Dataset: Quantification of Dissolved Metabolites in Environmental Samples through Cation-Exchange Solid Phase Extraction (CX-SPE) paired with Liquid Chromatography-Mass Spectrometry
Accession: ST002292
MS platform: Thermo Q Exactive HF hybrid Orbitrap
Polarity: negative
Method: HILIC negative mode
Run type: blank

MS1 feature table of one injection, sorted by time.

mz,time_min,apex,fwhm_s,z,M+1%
199.073,3.34,8.5e4,14,-,-
229.084,3.34,6.6e4,9,-,-
252.100,3.34,6.4e4,7,-,-
193.073,3.34,5.3e4,25,-,-
160.991,3.36,2.0e5,12,-,-
97.040,3.36,1.8e5,18,-,-
93.045,3.36,1.3e5,37,-,-
165.078,3.36,1.1e5,24,-,-
216.014,3.36,7.6e4,14,-,-
136.040,3.36,7.4e4,14,-,-
154.080,3.36,7.3e4,17,-,-
84.044,3.36,7.2e4,8,-,-
84.027,3.36,6.4e4,39,-,-
378.146,3.36,5.8e4,35,-,-
178.062,3.36,5.4e4,26,-,-
251.105,3.36,4.2e4,7,-,-
93.019,3.36,4.1e4,16,-,-
96.984,3.37,1.9e5,110,-,-
201.998,3.37,1.6e5,14,-,-
122.071,3.37,7.1e4,30,-,-
170.004,3.37,6.0e4,20,-,-
199.098,3.37,5.5e4,63,-,-
90.009,3.39,2.8e5,22,-,-
76.987,3.39,1.3e5,7,-,-
135.056,3.39,1.3e5,14,-,-
98.035,3.39,9.8e4,11,-,-
95.060,3.39,6.9e4,27,-,-
94.004,3.39,6.2e4,27,-,-
114.055,3.39,4.2e4,15,-,-
61.010,3.39,3.9e4,15,-,-
69.008,3.41,1.4e5,12,-,-
74.024,3.41,1.0e5,15,-,-
61.116,3.42,1.8e5,14,-,-
135.030,3.42,7.6e4,27,-,-
201.006,3.44,2.5e5,15,-,-
181.991,3.44,2.4e5,17,-,-
183.992,3.44,1.1e5,13,-,-
88.039,3.44,8.7e4,19,-,-
100.960,3.44,5.0e4,87,-,-
178.050,3.44,4.0e4,37,-,-
168.030,3.45,5.7e4,13,-,-
61.027,3.47,7.7e4,17,-,-
134.072,3.48,2.3e5,4,-,-
167.053,3.48,1.4e5,42,-,-
141.000,3.48,1.4e5,31,-,-
152.046,3.48,1.2e5,4,-,-
158.047,3.48,1.0e5,12,-,-
139.062,3.48,5.6e4,6,-,-
127.039,3.50,1.4e5,42,-,-
227.057,3.50,4.7e4,27,-,-
116.959,3.51,4.2e4,10,-,-
197.083,3.55,4.6e4,7,-,-
205.073,3.55,4.4e4,8,-,-
212.019,3.56,7.3e4,21,-,-
312.012,3.56,7.0e4,20,-,-
145.040,3.56,6.5e4,16,-,-
386.183,3.56,4.2e4,7,-,-
163.006,3.58,8.9e4,14,-,-
155.946,3.58,4.6e4,30,-,-
141.074,3.59,1.1e5,15,-,-
173.083,3.61,3.1e5,4,-,-
90.009,3.61,2.7e5,11,-,-
123.067,3.61,2.6e5,5,-,-
149.046,3.61,2.4e5,7,-,-
116.024,3.61,2.4e5,5,-,-
161.083,3.61,2.3e5,7,-,-
160.062,3.61,1.9e5,5,-,-
104.024,3.61,1.7e5,4,-,-
174.078,3.61,1.6e5,5,-,-
190.073,3.61,1.6e5,23,-,-
165.078,3.61,1.2e5,4,-,-
191.094,3.61,1.1e5,11,-,-
147.031,3.61,1.0e5,12,-,-
199.074,3.61,9.6e4,32,-,-
228.089,3.61,9.6e4,45,-,-
149.083,3.61,8.6e4,5,-,-
243.100,3.61,8.3e4,14,-,-
211.074,3.61,7.9e4,9,-,-
182.047,3.61,6.9e4,11,-,-
229.084,3.61,6.8e4,53,-,-
119.034,3.61,6.7e4,10,-,-
227.161,3.61,5.9e4,14,-,-
158.035,3.61,5.5e4,30,-,-
96.044,3.61,5.1e4,7,-,-
200.058,3.61,5.1e4,6,-,-
252.101,3.61,4.9e4,35,-,-
115.050,3.61,4.0e4,17,-,-
134.046,3.61,3.9e4,17,-,-
154.014,3.62,6.6e4,22,-,-
183.030,3.62,4.6e4,7,-,-
212.132,3.64,7.4e4,21,-,-
146.965,3.64,4.5e4,19,-,-
242.013,3.66,1.8e5,16,-,-
87.019,3.66,1.6e5,11,-,-
230.013,3.66,8.8e4,11,-,-
189.981,3.66,8.7e4,9,-,-
221.155,3.66,5.4e4,22,-,-
312.173,3.66,4.8e4,35,-,-
221.082,3.66,4.8e4,22,-,-
139.998,3.66,4.6e4,8,-,-
187.036,3.66,4.5e4,16,-,-
226.010,3.66,4.2e4,25,-,-
127.076,3.69,4.3e4,27,-,-
225.981,3.70,1.6e5,7,-,-
61.017,3.70,9.6e4,19,-,-
121.059,3.70,5.5e4,13,-,-
240.089,3.70,4.1e4,17,-,-
111.008,3.70,3.9e4,18,-,-
177.078,3.72,2.4e5,8,-,-
173.083,3.72,2.0e5,8,-,-
198.078,3.72,1.7e5,8,-,-
108.019,3.72,1.4e5,7,-,-
155.071,3.72,8.5e4,8,-,-
95.060,3.72,6.9e4,12,-,-
199.062,3.72,6.5e4,8,-,-
201.089,3.72,6.4e4,20,-,-
137.046,3.72,6.0e4,8,-,-
187.098,3.72,5.5e4,41,-,-
193.073,3.72,5.3e4,19,-,-
137.071,3.72,4.5e4,41,-,-
215.010,3.72,4.4e4,39,-,-
175.982,3.72,4.3e4,4,-,-
175.062,3.73,2.6e5,8,-,-
134.071,3.73,1.9e5,7,-,-
189.078,3.73,1.8e5,8,-,-
200.094,3.73,1.6e5,15,-,-
202.073,3.73,1.6e5,14,-,-
225.089,3.73,1.4e5,12,-,-
174.078,3.73,1.4e5,8,-,-
133.059,3.73,1.2e5,7,-,-
161.046,3.73,1.1e5,8,-,-
179.057,3.73,1.1e5,7,-,-
228.089,3.73,1.1e5,6,-,-
109.051,3.73,1.1e5,11,-,-
178.062,3.73,1.0e5,4,-,-
112.040,3.73,1.0e5,5,-,-
110.043,3.73,9.1e4,8,-,-
215.105,3.73,7.7e4,6,-,-
218.105,3.73,7.5e4,4,-,-
146.054,3.73,6.0e4,26,-,-
170.046,3.73,5.3e4,23,-,-
126.066,3.73,5.1e4,7,-,-
119.048,3.73,4.4e4,13,-,-
158.055,3.73,4.2e4,25,-,-
93.972,3.73,4.1e4,12,-,-
214.109,3.73,4.1e4,5,-,-
149.046,3.75,1.6e5,15,-,-
103.039,3.75,1.2e5,28,-,-
139.050,3.75,6.4e4,20,-,-
121.954,3.75,6.2e4,8,-,-
241.218,3.75,5.4e4,36,-,-
172.051,3.75,4.3e4,8,-,-
170.976,3.75,4.3e4,8,-,-
90.009,3.76,2.1e5,16,-,-
226.990,3.76,1.9e5,6,-,-
209.987,3.76,1.6e5,4,-,-
439.086,3.76,1.2e5,6,-,-
144.056,3.78,2.3e5,8,-,-
134.059,3.78,9.4e4,9,-,-
61.027,3.78,6.3e4,22,-,-
187.073,3.78,5.9e4,15,-,-
241.085,3.78,4.9e4,26,-,-
215.093,3.78,4.9e4,23,-,-
131.061,3.78,4.8e4,18,-,-
197.083,3.78,4.7e4,12,-,-
141.961,3.78,4.7e4,7,-,-
147.056,3.78,4.4e4,14,-,-
158.047,3.80,8.8e4,18,-,-
207.066,3.80,4.6e4,4,-,-
95.951,3.80,4.6e4,7,-,-
159.031,3.80,4.1e4,10,-,-
239.113,3.81,5.1e4,121,-,-
110.975,3.83,1.4e5,7,-,-
209.999,3.83,1.0e5,35,-,-
208.934,3.84,2.3e5,62,-,-
325.185,3.84,2.3e5,248,1,26
210.079,3.84,1.3e5,5,-,-
194.076,3.84,1.2e5,44,-,-
117.045,3.84,8.2e4,79,-,-
203.093,3.84,8.0e4,15,-,-
194.013,3.84,7.2e4,11,-,-
205.073,3.84,7.2e4,11,-,-
194.940,3.84,7.0e4,16,-,-
191.057,3.84,7.0e4,54,-,-
255.100,3.84,6.8e4,13,-,-
200.057,3.84,6.1e4,16,-,-
153.030,3.84,5.8e4,22,-,-
244.988,3.84,5.4e4,22,-,-
124.040,3.84,4.3e4,13,-,-
251.106,3.84,4.2e4,9,-,-
194.906,3.86,8.1e4,60,-,-
188.939,3.86,6.8e4,19,-,-
108.044,3.86,5.9e4,44,-,-
211.074,3.86,5.9e4,40,-,-
111.008,3.86,4.0e4,14,-,-
115.039,3.87,3.1e5,47,-,-
131.070,3.87,1.3e5,32,-,-
164.035,3.87,8.2e4,15,-,-
101.035,3.87,5.2e4,18,-,-
110.939,3.87,5.0e4,27,-,-
